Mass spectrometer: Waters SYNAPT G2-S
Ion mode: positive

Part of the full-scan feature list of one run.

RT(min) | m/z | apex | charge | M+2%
11.70 | 556.404 | 8.3e2 | - | -
11.70 | 429.347 | 2.4e3 | - | -
11.70 | 357.958 | 1.1e3 | 3 | -
11.70 | 329.266 | 1.1e3 | - | -
11.70 | 354.154 | 8.9e2 | - | -
11.76 | 300.915 | 1.7e3 | - | -
11.76 | 472.387 | 1.1e3 | - | -
11.76 | 248.677 | 1.0e3 | 2 | -
11.76 | 286.905 | 8.3e2 | 3 | -
11.76 | 341.208 | 4.4e3 | - | -
11.76 | 238.102 | 2.0e3 | - | -
11.76 | 329.609 | 1.4e3 | - | -
11.76 | 387.310 | 9.6e2 | - | -
11.78 | 257.690 | 8.3e2 | - | -
11.81 | 358.301 | 1.0e3 | - | -
11.82 | 300.229 | 5.4e3 | - | -
11.82 | 429.849 | 1.7e3 | - | -
11.82 | 286.571 | 1.4e3 | - | -
11.82 | 279.210 | 1.4e3 | - | -
11.82 | 237.050 | 1.4e3 | 1 | -
11.82 | 149.022 | 1.2e3 | - | -
11.82 | 270.197 | 1.1e3 | - | -
11.82 | 301.250 | 9.0e2 | - | -
11.82 | 372.304 | 8.3e2 | - | -
11.82 | 161.040 | 1.8e3 | - | -
11.82 | 450.867 | 1.6e3 | 2 | -
11.82 | 115.019 | 1.5e3 | - | -
11.82 | 329.943 | 1.2e3 | - | -
11.82 | 315.597 | 1.1e3 | - | -
11.82 | 103.019 | 1.1e3 | - | -
11.82 | 385.792 | 1.1e3 | - | -
11.82 | 411.092 | 1.0e3 | - | -
11.82 | 136.009 | 9.4e2 | - | -
11.93 | 329.612 | 8.2e2 | - | -
11.99 | 315.596 | 9.2e2 | - | -
12.04 | 343.952 | 8.3e2 | - | -
12.16 | 161.038 | 1.0e3 | - | -
12.21 | 133.029 | 8.8e2 | - | -
12.22 | 286.569 | 1.2e3 | - | -
12.22 | 365.792 | 9.0e2 | - | -
